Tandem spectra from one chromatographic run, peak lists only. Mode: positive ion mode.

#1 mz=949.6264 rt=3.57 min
104.107|1295;184.073|3491;185.076|305;478.329|551;496.339|10000;497.342|2578;498.344|485

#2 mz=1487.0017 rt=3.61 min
104.107|873;184.074|714;478.329|321;496.340|10000;497.342|2283;498.345|373;991.670|4609;992.674|2238;993.678|743

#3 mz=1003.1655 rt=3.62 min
104.107|3557;184.073|3911;459.247|2510;460.252|875;478.329|852;496.339|10000;497.342|2988;498.347|473;508.339|446;518.321|7783;519.324|2487;520.327|366;991.669|1323;992.675|866

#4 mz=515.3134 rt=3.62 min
86.097|354;104.107|4084;146.982|2637;184.074|323;313.273|2211;314.278|336;415.222|375;459.247|10000;460.251|1100;478.328|429

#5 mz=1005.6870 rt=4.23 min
104.107|2103;184.074|4431;258.113|305;487.263|363;506.356|1154;524.371|10000;525.374|3811;526.289|795;526.376|519;546.352|412

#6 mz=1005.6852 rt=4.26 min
104.107|1517;184.074|3149;506.361|611;524.371|10000;525.374|2957;526.289|302;526.378|847

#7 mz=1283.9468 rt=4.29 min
104.107|640;184.073|10000;185.078|336;506.358|410;524.369|3484;525.374|1146;526.377|355;546.354|673;760.584|2593;761.587|1304;762.591|313;1283.947|1111

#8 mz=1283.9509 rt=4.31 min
104.108|699;184.073|10000;185.077|587;524.371|3665;525.375|1200;546.353|406;760.585|2539;761.588|1179;762.589|335;1283.946|1165

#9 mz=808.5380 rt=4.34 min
104.106|6162;146.981|1924;184.074|8647;341.309|626;399.327|582;487.278|10000;488.281|2808;489.285|895;524.373|794;546.350|9238;547.355|3613;548.361|951;625.518|1186;805.524|817

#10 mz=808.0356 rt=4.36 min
104.108|998;140.070|695;146.984|3184;155.016|471;184.072|10000;185.072|628;487.274|3196;546.353|1345;547.359|572;603.531|662;625.518|1199;626.517|594;749.505|931;750.511|796

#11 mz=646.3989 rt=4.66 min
166.093|370;199.021|1002;469.275|357;469.365|10000;470.367|3772;471.372|823;627.388|323;646.396|642

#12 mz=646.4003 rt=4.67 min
165.090|566;199.021|1107;469.364|10000;470.368|3455;471.370|741;646.395|756

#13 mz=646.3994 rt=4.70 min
181.015|362;184.072|434;199.021|1865;217.026|329;469.364|10000;470.368|3816;471.372|427;627.381|708;646.399|799

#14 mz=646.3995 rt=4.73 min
84.042|537;133.963|616;155.095|553;165.130|569;181.015|774;184.076|2639;199.022|2465;282.288|600;460.799|616;469.364|10000;470.367|4424;471.371|1500;627.394|553;646.406|774

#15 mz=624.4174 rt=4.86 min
165.091|3843;166.093|440;393.970|392;413.974|329;415.971|380;475.993|301;477.987|498;540.006|1282;558.016|396;622.029|10000

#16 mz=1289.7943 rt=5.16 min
138.056|1107;144.067|1370;168.064|802;184.072|1093;185.075|789;186.077|5337;187.074|955;204.087|7314;366.138|10000;367.144|2296;582.553|955;600.558|816;723.497|872;782.562|1245

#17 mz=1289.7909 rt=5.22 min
126.054|577;138.057|724;168.065|916;184.073|803;186.077|3291;204.087|5508;205.090|554;366.139|10000;367.143|1935;600.562|600;723.505|634;782.558|1199;783.569|679;808.581|600

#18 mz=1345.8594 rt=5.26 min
126.054|615;138.054|660;144.065|980;168.069|1256;184.072|704;186.077|2700;204.086|7290;205.090|731;366.138|10000;367.143|1711;639.617|481;657.619|686;761.587|562;782.572|668

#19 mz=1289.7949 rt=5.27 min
138.057|792;144.061|738;146.984|601;168.067|1079;184.071|1516;186.076|4958;204.086|8032;205.087|1803;366.138|10000;367.142|1066;368.142|615;600.559|1489;782.573|1188;783.553|779

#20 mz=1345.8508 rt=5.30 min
126.057|586;138.054|636;144.065|627;146.988|553;168.065|578;184.073|487;185.080|578;186.076|4343;204.088|6333;366.140|10000;367.141|2123;723.489|611;756.544|405;760.584|462

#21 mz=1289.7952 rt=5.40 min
144.071|833;168.067|456;184.070|1100;186.076|5122;187.078|1378;204.086|6313;366.061|486;366.139|10000;367.143|2805;528.194|496;600.546|515;782.566|1278;783.571|476;808.579|525

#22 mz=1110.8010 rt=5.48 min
86.097|304;146.982|2502;164.991|302;577.521|1182;578.529|345;599.500|2386;600.506|810;601.507|326;723.490|3582;724.496|1655;725.499|633;782.566|10000;783.569|4468;784.573|1163

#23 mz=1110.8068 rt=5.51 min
86.095|368;146.982|3264;164.994|409;577.521|821;599.500|2051;600.505|964;601.510|341;723.493|3467;724.497|1846;725.498|467;782.565|10000;783.570|4924;784.574|1168;785.578|399

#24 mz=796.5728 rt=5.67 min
95.083|735;146.983|5264;184.073|10000;185.077|1185;186.081|648;591.536|1284;613.491|2083;614.481|786;737.479|2057;738.492|1521;739.471|1010;749.500|960;782.574|723;796.572|1210

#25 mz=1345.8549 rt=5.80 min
126.056|542;138.054|1196;144.064|858;168.067|812;184.075|1433;186.076|3950;187.078|700;204.087|7910;205.089|1151;222.098|576;366.140|10000;367.141|2766;368.143|598;782.567|779

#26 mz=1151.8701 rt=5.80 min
146.982|1010;184.030|631;184.074|10000;185.078|833;186.071|657;204.089|606;600.527|1023;723.497|1288;724.496|871;760.575|1124;761.583|1161;782.559|3030;783.569|3423;784.571|795

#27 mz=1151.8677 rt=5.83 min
146.982|2664;184.074|10000;185.071|822;577.511|921;599.498|1514;697.489|888;723.491|1595;756.538|1448;757.552|822;760.586|2632;761.579|888;782.565|4785;783.563|3027;784.561|1003

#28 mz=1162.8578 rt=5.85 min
146.983|3953;184.074|6367;185.080|1177;198.089|814;577.524|950;599.502|1931;723.495|3679;724.493|1493;725.502|1131;760.584|1131;782.568|10000;783.572|5386;784.589|1976;785.581|1177

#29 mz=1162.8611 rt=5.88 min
138.057|1416;146.983|5732;184.075|9702;478.335|1256;577.521|1438;599.498|2991;601.497|1416;723.496|4795;724.494|3152;725.507|1187;760.582|2054;782.567|10000;783.569|8105;784.568|3447

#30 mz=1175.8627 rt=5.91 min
146.982|3425;184.072|10000;599.503|2107;711.551|1700;723.487|3579;724.501|1954;749.512|1447;760.563|1396;782.479|1371;782.562|8882;783.561|3350;804.556|1802;808.584|3123;810.590|1625

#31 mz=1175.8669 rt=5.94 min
86.092|1272;146.984|3066;184.072|10000;185.069|1372;599.497|1447;723.498|1721;724.500|2319;749.499|1945;760.585|1322;782.562|6260;783.569|3865;784.578|1796;785.566|1721;808.582|2817

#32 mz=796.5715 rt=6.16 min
146.982|4524;147.045|386;164.994|484;184.073|10000;591.442|435;591.527|427;592.527|558;613.484|2258;614.515|1108;625.518|493;737.479|1453;738.482|1158;739.477|566;796.580|1199

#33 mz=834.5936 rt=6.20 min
146.981|5664;147.986|793;164.992|809;184.074|10000;185.078|1036;506.360|858;649.510|3818;651.534|2379;652.536|1376;773.467|1149;773.504|1165;775.525|1294;776.526|1003;834.586|1489

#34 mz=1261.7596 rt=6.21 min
126.055|1554;138.055|449;144.067|850;168.069|407;186.077|3916;188.083|318;204.087|6572;222.092|380;366.138|10000;367.141|1416;368.141|352;554.515|463;572.522|663;573.526|449

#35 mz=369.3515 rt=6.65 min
95.085|3359;105.070|3159;107.085|3406;109.102|4968;119.085|4924;123.118|2976;135.118|2808;147.117|10000;149.133|2515;161.133|9771;175.147|2991;215.178|3083;259.241|2408;369.348|5308

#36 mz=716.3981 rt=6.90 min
111.044|684;119.087|4348;120.089|1287;133.066|1775;165.089|668;171.013|831;184.073|10000;185.080|1628;253.126|1026;263.111|782;303.182|1368;339.313|765;393.258|700;411.282|733

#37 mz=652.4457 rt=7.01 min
93.074|407;174.092|485;178.120|795;184.073|610;218.154|10000;219.158|1744;264.269|552;282.283|1037;300.294|640;434.681|407;435.301|7393;436.303|2190;437.305|581;586.564|436

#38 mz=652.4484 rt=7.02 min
131.097|399;153.125|399;178.122|512;184.071|729;218.154|6914;219.159|1161;264.266|615;282.281|843;356.355|478;435.299|10000;436.303|2734;437.307|535;637.419|478;650.550|478

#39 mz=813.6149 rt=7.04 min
86.098|405;117.091|328;125.000|526;146.982|1259;184.073|10000;185.077|1500;207.996|487;627.521|564;628.535|345;629.508|339;810.607|438;813.624|498

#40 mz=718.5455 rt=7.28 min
94.068|628;117.090|812;133.091|643;146.980|689;184.032|612;184.073|10000;185.077|2710;239.156|674;265.153|612;282.281|1087;482.294|628;538.516|842;539.531|704;556.538|612

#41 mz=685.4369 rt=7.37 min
90.061|895;97.105|972;109.099|946;133.084|895;264.265|997;282.277|2480;283.292|1534;296.164|921;300.290|2277;301.293|1279;312.285|946;497.266|997;665.619|1765;685.436|10000

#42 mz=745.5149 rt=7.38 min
117.086|529;133.085|698;150.136|518;184.073|10000;185.074|1083;318.294|578;352.221|698;603.529|1083;605.554|638;713.388|686;713.481|1649;714.441|529;714.489|1348;743.536|469

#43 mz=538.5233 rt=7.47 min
236.237|841;237.238|367;252.265|434;253.273|474;264.267|10000;265.270|2764;281.293|1008;282.279|9351;283.280|1823;299.302|608;300.293|354;536.601|327

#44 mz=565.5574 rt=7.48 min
151.155|706;252.266|1058;264.212|760;264.268|10000;265.271|3665;281.295|1045;282.278|7422;283.278|1180;300.286|1140;309.324|1602;310.308|4219;311.312|1262;312.318|787;327.339|1587

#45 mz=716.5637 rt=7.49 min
74.065|779;95.086|723;97.101|872;184.072|10000;252.270|1539;264.267|6328;265.268|2747;266.278|891;282.279|1428;518.444|798;518.493|1335;519.494|1113;536.497|687;575.493|1094

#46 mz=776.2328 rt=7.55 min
146.982|3533;184.073|10000;223.062|3030;225.045|1774;299.061|5088;300.063|1899;341.019|1884;355.067|9150;356.066|2496;357.066|2245;359.028|4678;371.100|3281;429.082|2307;430.094|1696

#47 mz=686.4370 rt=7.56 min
115.077|387;149.137|496;193.198|375;205.126|412;221.118|412;259.207|387;264.268|678;282.280|787;344.172|448;496.271|375;552.321|363;641.603|387;683.589|363;686.436|10000

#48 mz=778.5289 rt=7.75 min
86.098|1048;146.983|7085;175.129|1405;184.073|10000;185.079|1992;233.179|1237;559.293|1048;577.519|1552;595.464|1195;597.481|1803;598.490|1174;599.500|2515;721.472|2096;778.528|1069

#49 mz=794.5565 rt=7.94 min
146.982|4023;184.073|10000;185.079|869;186.079|975;291.220|671;371.235|640;467.255|686;577.512|732;591.528|701;599.490|900;606.559|656;614.517|1021;737.508|1219;782.553|640

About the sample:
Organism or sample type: Mus musculus
MS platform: impact
Sample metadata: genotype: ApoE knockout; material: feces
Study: ApoE-Knockout Mice Hypoxia Antibiotics
